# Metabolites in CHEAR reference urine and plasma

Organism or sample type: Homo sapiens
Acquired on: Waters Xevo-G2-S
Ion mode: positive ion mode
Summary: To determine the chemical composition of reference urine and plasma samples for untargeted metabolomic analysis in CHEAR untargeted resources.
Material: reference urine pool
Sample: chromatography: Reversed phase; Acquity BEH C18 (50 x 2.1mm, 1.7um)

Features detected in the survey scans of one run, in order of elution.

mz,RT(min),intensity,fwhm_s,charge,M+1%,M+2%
337.100,7.97,4.9e2,7,-,-,-
399.271,7.97,4.8e2,5,-,-,-
494.400,7.97,4.3e2,8,-,-,-
664.465,7.97,4.1e2,9,-,-,-
112.516,7.97,3.4e2,5,-,-,-
546.399,7.97,3.4e2,5,-,-,-
389.226,7.97,3.0e2,18,-,-,-
520.328,7.97,2.6e2,13,-,-,-
382.336,7.97,2.3e2,12,-,-,-
145.980,7.99,3.7e2,7,-,-,-
554.439,7.99,3.1e2,5,-,-,-
442.344,7.99,3.0e2,7,-,-,-
664.492,8.01,2.7e2,10,-,-,-
556.251,8.11,1.8e2,7,-,-,-
1111.551,8.11,5.5e1,4,-,-,-
556.320,8.23,6.9e1,6,-,-,-
557.277,8.35,2.8e2,5,-,-,-
556.260,8.39,3.8e2,13,-,-,-
279.094,8.39,4.0e1,10,-,-,-
578.263,8.42,7.4e1,8,-,-,-
557.291,8.44,3.1e2,4,1,18,-
557.270,8.49,2.8e2,4,-,-,-
579.269,8.49,9.2e1,7,-,-,-
335.126,8.54,3.5e1,6,-,-,-
556.296,8.56,2.8e2,7,-,-,-
1111.552,8.70,1.1e2,5,-,-,-
578.236,8.70,5.9e1,20,-,-,-
578.271,8.75,9.1e1,13,-,-,-
556.243,8.85,1.5e2,6,-,-,-
556.293,8.87,3.9e2,11,-,-,-
579.261,8.90,4.4e1,8,-,-,-
556.312,8.92,1.4e2,6,-,-,-
556.272,8.97,3.9e2,9,-,-,-
556.253,9.01,2.9e2,7,-,-,-
1111.566,9.01,1.0e2,11,-,-,-
557.301,9.09,1.1e2,12,-,-,-
556.260,9.18,3.3e2,15,-,-,-
557.277,9.21,1.3e2,8,-,-,-
594.214,9.21,2.2e1,6,-,-,-
1111.589,9.24,4.6e1,10,-,-,-
578.258,9.26,1.0e2,14,-,-,-
557.269,9.29,1.9e2,5,-,-,-
1111.557,9.32,1.6e2,6,1,34,-
556.251,9.37,2.7e2,13,-,-,-
1111.525,9.38,5.6e1,11,-,-,-
556.268,9.40,4.9e2,5,-,-,-
578.244,9.40,8.7e1,12,-,-,-
557.250,9.50,8.8e1,13,-,-,-
297.618,9.52,1.0e2,12,-,-,-
557.320,9.52,4.3e1,8,-,-,-
557.281,9.54,2.7e2,24,1,47,-
556.232,9.54,6.8e1,13,-,-,-
557.259,9.55,1.6e2,7,-,-,-
557.297,9.55,1.0e2,6,-,-,-
556.251,9.60,2.5e2,7,-,-,-
1112.549,9.63,9.0e1,9,-,-,-
556.301,9.64,2.6e2,6,-,-,-
558.293,9.64,1.0e2,9,-,-,-
556.265,9.66,4.9e2,8,-,-,-
557.288,9.76,2.2e2,9,-,-,-
578.258,9.76,1.2e2,5,-,-,-
556.333,9.76,5.6e1,7,-,-,-
578.234,9.84,4.4e1,10,-,-,-
556.234,9.86,6.4e1,8,-,-,-
